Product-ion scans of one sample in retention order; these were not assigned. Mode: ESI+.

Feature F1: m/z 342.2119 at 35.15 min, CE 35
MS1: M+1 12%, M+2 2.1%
>40%:
297.0933
<10%:
279.1171

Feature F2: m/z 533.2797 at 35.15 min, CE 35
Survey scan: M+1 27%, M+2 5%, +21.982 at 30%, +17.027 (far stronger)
>40%:
471.2346	515.3028	524.0096
10-40%:
225.1188	239.1814	285.0616	344.3911	365.3210	371.2678	373.3172	381.4076	391.2650	423.1840	449.3411	453.7394	459.2522	487.1100	488.3594

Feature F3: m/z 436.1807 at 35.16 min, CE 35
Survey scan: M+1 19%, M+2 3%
>40%:
275.2332	392.2346	400.2547	418.0638
10-40%:
191.0136	195.0432	217.2410	239.2554	273.0771	274.1291	377.0316	391.2898	399.2301	401.0420	417.0939	418.9958	426.8498	427.5208

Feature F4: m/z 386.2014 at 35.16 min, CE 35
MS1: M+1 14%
>40%:
224.1202	326.3390	340.3704	368.2418
10-40%:
209.0436	242.1249	267.1318	282.1158	294.0558	342.0148	349.9129
<10%:
229.1912	237.0967	237.9857	265.1051	266.1395	297.0177	348.7967

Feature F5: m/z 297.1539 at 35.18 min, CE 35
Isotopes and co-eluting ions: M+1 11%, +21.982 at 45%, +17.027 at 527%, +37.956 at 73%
>40%:
102.9370	251.0132	279.0324
10-40%:
177.0528	190.9354	235.0590
<10%:
88.9746	130.9717	133.0560	146.9950	162.9994	175.0690	195.0180	207.0774	209.0126	253.0303

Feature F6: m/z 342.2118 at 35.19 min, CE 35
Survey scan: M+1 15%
>40%:
297.1150
<10%:
279.0660

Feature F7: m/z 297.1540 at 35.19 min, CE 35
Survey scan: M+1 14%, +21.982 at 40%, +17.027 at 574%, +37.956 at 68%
>40%:
251.0514	279.0393
10-40%:
102.9329	132.9875	177.0255	191.0007	235.0210
<10%:
89.0201	130.9016	146.9897	163.0860	174.9809	195.0225	207.1335	209.0885	253.0681

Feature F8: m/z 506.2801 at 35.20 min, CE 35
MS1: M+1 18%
>40%:
327.1177
<10%:
253.1469

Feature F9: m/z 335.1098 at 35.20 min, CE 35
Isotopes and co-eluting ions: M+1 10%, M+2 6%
>40%:
317.2060
10-40%:
277.1791
<10%:
233.0821	246.9887	268.7069	273.1627	274.9814	285.2105	286.2256	288.9620	299.1921	316.1777	318.1104

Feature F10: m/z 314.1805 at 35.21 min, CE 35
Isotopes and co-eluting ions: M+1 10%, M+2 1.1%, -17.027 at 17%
>40%:
298.1107
10-40%:
174.9921	297.3096
<10%:
273.1633

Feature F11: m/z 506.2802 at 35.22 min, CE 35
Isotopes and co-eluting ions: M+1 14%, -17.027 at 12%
>40%:
327.1752
<10%:
253.2046

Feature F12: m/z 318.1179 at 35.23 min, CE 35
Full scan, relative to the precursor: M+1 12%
>40%:
155.9606
10-40%:
138.9784	261.1863
<10%:
126.0808	138.0910	180.1608	299.2246

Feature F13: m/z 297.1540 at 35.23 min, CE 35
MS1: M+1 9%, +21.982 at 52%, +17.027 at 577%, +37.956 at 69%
>40%:
251.0355	279.0474
10-40%:
102.9100	133.0797	177.0281	190.9362	235.0499
<10%:
88.9501	146.9979	163.0688	175.0968	195.1758	207.1458	209.1417	253.1540

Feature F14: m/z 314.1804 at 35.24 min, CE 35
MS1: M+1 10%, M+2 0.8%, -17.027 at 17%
>40%:
298.0881
10-40%:
175.0451
<10%:
273.1169

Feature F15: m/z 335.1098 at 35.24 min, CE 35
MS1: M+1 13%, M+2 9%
>40%:
317.2500
10-40%:
277.1203	289.2962
<10%:
172.0956	191.1483	233.0831	245.1292	246.9395	272.2314	273.2539	276.1005	283.9843	291.1776	299.1808	306.8751	316.1845	325.7484

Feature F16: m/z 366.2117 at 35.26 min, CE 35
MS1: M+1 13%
>40%:
330.9813	348.2243
10-40%:
133.1207	204.1721	312.2249	313.1939	330.2257
<10%:
123.0539	127.1025	140.9181	151.1287	186.1655	186.9628	190.9292	288.8940	294.3158	310.2150	349.0269

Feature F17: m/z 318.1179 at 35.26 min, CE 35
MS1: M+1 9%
>40%:
156.0144
10-40%:
138.9455	261.1960
<10%:
138.1506	180.0200	299.3606

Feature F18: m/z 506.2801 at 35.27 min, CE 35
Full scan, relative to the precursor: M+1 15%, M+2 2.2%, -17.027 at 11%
>40%:
327.1429
<10%:
253.1687

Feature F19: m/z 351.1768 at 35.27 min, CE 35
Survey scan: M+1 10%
>40%:
266.1431
10-40%:
248.1764
<10%:
214.0865	292.1453	333.1887

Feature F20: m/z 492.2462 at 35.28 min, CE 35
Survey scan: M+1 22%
>40%:
438.8892	456.8336
10-40%:
277.1102	295.1107	455.5102	474.1383
<10%:
226.2067	243.8736	262.1130	330.1560	345.9010	348.2233	351.0980	363.3100	400.3066	416.8622	438.1237	446.2042

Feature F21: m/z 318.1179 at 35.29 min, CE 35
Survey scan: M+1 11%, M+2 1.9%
>40%:
138.9950	156.0253
10-40%:
261.1324
<10%:
180.0817	299.3278

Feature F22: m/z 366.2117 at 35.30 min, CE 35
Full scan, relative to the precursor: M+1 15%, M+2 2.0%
>40%:
204.1262	348.3438
10-40%:
132.9935	186.2059	330.3691	331.2163
<10%:
123.1415	127.1703	169.0117	190.9893	253.2635	260.1719	264.0524	306.0040	312.3582	313.1832	320.1127	338.2605

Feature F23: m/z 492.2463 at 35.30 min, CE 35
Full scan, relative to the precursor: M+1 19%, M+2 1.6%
>40%:
277.1276	295.1371	439.2501	456.5122	457.1960
10-40%:
474.3697
<10%:
211.1713	214.0293	309.9117	330.1561	337.3395	363.1678	400.3823	407.2540	411.6650	446.4872	473.6843	475.3896

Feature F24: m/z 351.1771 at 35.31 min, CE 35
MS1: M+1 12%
>40%:
266.0483
10-40%:
248.1304
<10%:
214.0287	333.2032

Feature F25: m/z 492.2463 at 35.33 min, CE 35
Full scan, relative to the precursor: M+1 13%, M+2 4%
>40%:
277.0886	295.2055	438.9839	456.3158	456.9889
10-40%:
438.2054
<10%:
188.9582	329.2758	417.2489	446.9566	474.0263	474.7715	475.3789

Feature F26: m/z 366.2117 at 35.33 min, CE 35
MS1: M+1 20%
>40%:
204.1318	348.3520
10-40%:
133.0955	185.9838	313.0229	331.2357
<10%:
123.1558	168.8984	205.1908	263.8546	285.2264	300.2679	304.2682	306.0352	311.1209	322.2034	336.1154	338.0095

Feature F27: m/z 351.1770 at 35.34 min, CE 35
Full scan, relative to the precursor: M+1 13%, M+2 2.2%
>40%:
266.0959
10-40%:
248.1245
<10%:
214.1555	333.2099

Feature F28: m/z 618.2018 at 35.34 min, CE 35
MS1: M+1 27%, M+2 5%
>40%:
406.9893	453.5172	471.3705	486.2399	581.8874	595.7609	600.1414
10-40%:
317.9794	392.7463	418.8779	469.2966	472.1631	489.4861	496.7659	502.3090	553.4705	590.2616	599.3762

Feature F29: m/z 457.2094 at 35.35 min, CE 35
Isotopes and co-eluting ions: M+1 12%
>40%:
439.1081
10-40%:
241.0436	277.0703	289.0410	307.1787	328.2725	361.0574	378.9464	395.2118	413.2844	427.3360	440.4831
<10%:
144.9989	216.1297	305.1377	351.3075	435.7603	443.5241

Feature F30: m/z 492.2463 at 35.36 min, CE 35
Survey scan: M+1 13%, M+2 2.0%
>40%:
439.8426	457.9704
10-40%:
276.9328	278.0858	295.1208	296.1897	457.2745
<10%:
361.0779	421.8606	438.4193	439.0772	475.1811	476.1373

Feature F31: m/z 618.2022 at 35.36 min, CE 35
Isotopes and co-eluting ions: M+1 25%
>40%:
502.2479	582.0380	600.2166
10-40%:
302.2210	317.1702	407.2664	434.8903	455.0183	485.3406	486.0237	489.2449	524.4111	545.1500	551.7338	552.4377	573.2113	578.4009	599.3749

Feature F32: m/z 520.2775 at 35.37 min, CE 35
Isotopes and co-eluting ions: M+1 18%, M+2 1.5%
>40%:
277.0090	295.0492
10-40%:
189.0146	439.0045
<10%:
322.2004	327.2060	438.0297	456.3582	456.9788	502.0903

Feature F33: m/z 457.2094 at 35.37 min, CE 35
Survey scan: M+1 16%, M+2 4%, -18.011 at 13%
>40%:
277.1354	439.1539
10-40%:
288.9482	295.1349	307.7304	325.0247	358.6684	413.1921
<10%:
155.0613	158.7989	194.7696	228.9061	318.9583	420.4914	421.3843	427.2022	429.4971	440.4234

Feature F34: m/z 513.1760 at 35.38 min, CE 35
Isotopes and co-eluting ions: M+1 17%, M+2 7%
>40%:
495.1884
10-40%:
349.3549	350.3126	351.2691
<10%:
477.0336	496.2614

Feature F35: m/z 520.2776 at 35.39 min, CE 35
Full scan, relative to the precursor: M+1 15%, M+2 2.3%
>40%:
276.9922	295.1672
10-40%:
189.0755	438.9605
<10%:
438.2968	456.4134	457.0203

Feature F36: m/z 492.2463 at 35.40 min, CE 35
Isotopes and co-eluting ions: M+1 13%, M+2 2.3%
>40%:
439.8882	457.8732
10-40%:
277.0429	278.0809	295.0831	296.2334	439.1559	475.1415

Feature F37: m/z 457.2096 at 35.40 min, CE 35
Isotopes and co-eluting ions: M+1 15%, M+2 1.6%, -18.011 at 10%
>40%:
295.1005	439.1072
10-40%:
241.2251	276.9963	289.0843	325.1132	393.1164	413.1912	422.2860	425.2492	438.4091
<10%:
145.8882	208.0951	318.9225	377.1607	391.2307	403.3429	431.4986

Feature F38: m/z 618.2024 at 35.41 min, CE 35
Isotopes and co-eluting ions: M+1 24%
>40%:
407.1888	594.1860	600.2756
10-40%:
209.2554	284.2120	386.0294	408.3734	419.3846	424.1237	444.3526	455.3942	468.1082	471.2337	488.9051	503.0281	528.2419	591.3610	599.4089

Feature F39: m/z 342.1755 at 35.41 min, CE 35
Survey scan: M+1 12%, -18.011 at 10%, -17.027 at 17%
>40%:
297.0864
<10%:
162.8153	179.0010	180.0170	279.0030

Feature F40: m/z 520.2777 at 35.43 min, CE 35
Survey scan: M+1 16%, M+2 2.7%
>40%:
277.0172	295.0299
10-40%:
189.1274	438.9442
<10%:
438.2111	456.9142

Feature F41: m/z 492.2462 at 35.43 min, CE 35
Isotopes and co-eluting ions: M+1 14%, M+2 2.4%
>40%:
439.8503	458.0594
10-40%:
277.1157	278.0790	296.1232	456.7466	457.4511
<10%:
439.2054	474.9748

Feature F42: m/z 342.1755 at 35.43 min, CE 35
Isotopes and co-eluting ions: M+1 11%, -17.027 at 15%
>40%:
297.0309
<10%:
163.0506	179.0292	180.0912	279.0288	314.3872

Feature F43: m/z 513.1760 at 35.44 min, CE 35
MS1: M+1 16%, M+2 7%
>40%:
495.1843
10-40%:
349.1510	350.2338	351.1801
<10%:
333.2068	477.2850	496.3901

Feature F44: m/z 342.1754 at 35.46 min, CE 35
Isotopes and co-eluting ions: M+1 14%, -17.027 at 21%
>40%:
297.1669
10-40%:
162.8858	324.2545	324.8789
<10%:
116.9938	179.0699	179.8945	279.1015

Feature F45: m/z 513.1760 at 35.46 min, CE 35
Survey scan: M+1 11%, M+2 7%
>40%:
495.1987
10-40%:
350.2637
<10%:
349.1450	351.2122	477.2361

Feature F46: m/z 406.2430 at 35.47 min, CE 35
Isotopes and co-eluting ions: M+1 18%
>40%:
394.4550	396.7516
10-40%:
242.9756	244.0552	267.1092	285.3359	292.1928	317.2090	347.2229	349.4037	351.4014	353.0673	360.1012	365.3375	378.2322	378.8700	387.9688	389.0265

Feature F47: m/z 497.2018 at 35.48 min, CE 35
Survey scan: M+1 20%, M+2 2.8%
>40%:
479.2896
10-40%:
335.2063	461.2144
<10%:
191.1598	317.1237	480.2919

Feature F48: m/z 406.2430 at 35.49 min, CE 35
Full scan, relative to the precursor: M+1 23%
>40%:
182.1170	243.8287	245.2519	356.3992	363.2083	365.0995	371.3738	377.1797	379.0051	389.4643
10-40%:
188.2052	283.7587	310.7614	332.0715	344.9148	378.1868	391.6920	396.8204

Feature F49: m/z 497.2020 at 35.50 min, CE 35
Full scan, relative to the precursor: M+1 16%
>40%:
479.2781
10-40%:
335.1816	461.1964
<10%:
191.1875	317.2114	462.2419	480.2813

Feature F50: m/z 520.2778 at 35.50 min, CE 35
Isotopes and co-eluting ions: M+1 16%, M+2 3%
>40%:
276.9551	278.0374	295.1022	296.1279	439.9302
10-40%:
188.9874	190.0645	438.8259	457.8796
<10%:
404.0461	456.8680

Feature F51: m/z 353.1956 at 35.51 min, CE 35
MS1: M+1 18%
>40%:
191.1531
10-40%:
335.1519
<10%:
111.0944	135.0870	173.0443	209.0192	267.8960	318.2122	336.1665

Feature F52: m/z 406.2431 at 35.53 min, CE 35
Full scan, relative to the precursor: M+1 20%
>40%:
226.1907	244.1262	297.7939	336.0658	351.2784	360.3044	374.2105	379.4307	388.1034
10-40%:
245.2027	301.3450	310.0251	311.0689	333.4030	337.3603	361.1427	362.0642	388.9734

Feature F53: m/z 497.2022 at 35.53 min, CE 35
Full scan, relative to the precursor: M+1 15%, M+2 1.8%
>40%:
479.2514
10-40%:
335.2335	461.2137
<10%:
191.1446	317.1825	480.2863

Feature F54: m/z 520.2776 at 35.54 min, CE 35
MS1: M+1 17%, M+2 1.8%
>40%:
276.9979	278.0609	295.0928	296.0790	439.9927
10-40%:
189.0512	190.1037	438.9922	457.9005
<10%:
422.1918	438.1642	456.7380	475.0762	503.1738

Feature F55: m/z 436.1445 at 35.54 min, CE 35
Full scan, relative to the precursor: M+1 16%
>40%:
418.2154
10-40%:
229.1383	265.0972	273.2753	280.0940	302.9727	304.0517	313.3877	379.2882	386.2989	393.2405	417.3139	419.0962
<10%:
170.1352	274.1400	275.1668	390.1386	408.9883

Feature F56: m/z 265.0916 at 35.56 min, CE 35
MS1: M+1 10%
>40%:
247.1423
10-40%:
115.0470	221.1662	229.2208
<10%:
144.9397	149.0301	153.0395	160.9209	175.0670	187.0318	201.1249	209.9812	219.0840	220.1872	222.9142	233.1186	237.1523	248.0794

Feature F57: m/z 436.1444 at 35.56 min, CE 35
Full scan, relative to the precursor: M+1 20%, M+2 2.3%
>40%:
418.3137
10-40%:
132.0343	201.1007	255.2177	256.2000	264.8991	271.9958	273.1477	274.1573	275.1125	295.2817	374.3772	382.4485	386.0473	391.3233	392.4113	417.0960	419.1727

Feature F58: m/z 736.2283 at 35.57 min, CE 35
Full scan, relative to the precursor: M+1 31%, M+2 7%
>40%:
551.3302	560.3119	574.1462	718.0952
10-40%:
255.0738	411.1481	411.9123	427.2567	441.4523	514.0975	538.1182	586.3272	587.3724	604.1592	655.6680	678.0891	700.2861	707.5947

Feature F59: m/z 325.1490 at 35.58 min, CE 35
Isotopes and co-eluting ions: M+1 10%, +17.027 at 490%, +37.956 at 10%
>40%:
268.1084	269.1697
10-40%:
307.0907
<10%:
163.0085	212.0197

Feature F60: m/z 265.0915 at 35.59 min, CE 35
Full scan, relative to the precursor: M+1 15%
>40%:
228.9729	247.0905
10-40%:
144.9025	219.1962	237.0725
<10%:
105.0467	114.9791	115.9407	132.1478	165.0787	180.9498	191.2073	204.9379	207.0528	211.0667	221.1936	235.1284	250.9290

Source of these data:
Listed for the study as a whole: Petroselinum crispum, blank sample
Mass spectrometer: LTQ-FT (Thermo Fisher Scientific)
Sample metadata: treatment: greenhouse grown, 34S labeled; cultivar: Paramount; organism: Petroselinum crispum; tissue: shoot
Title: LC-MS analysis of parsley
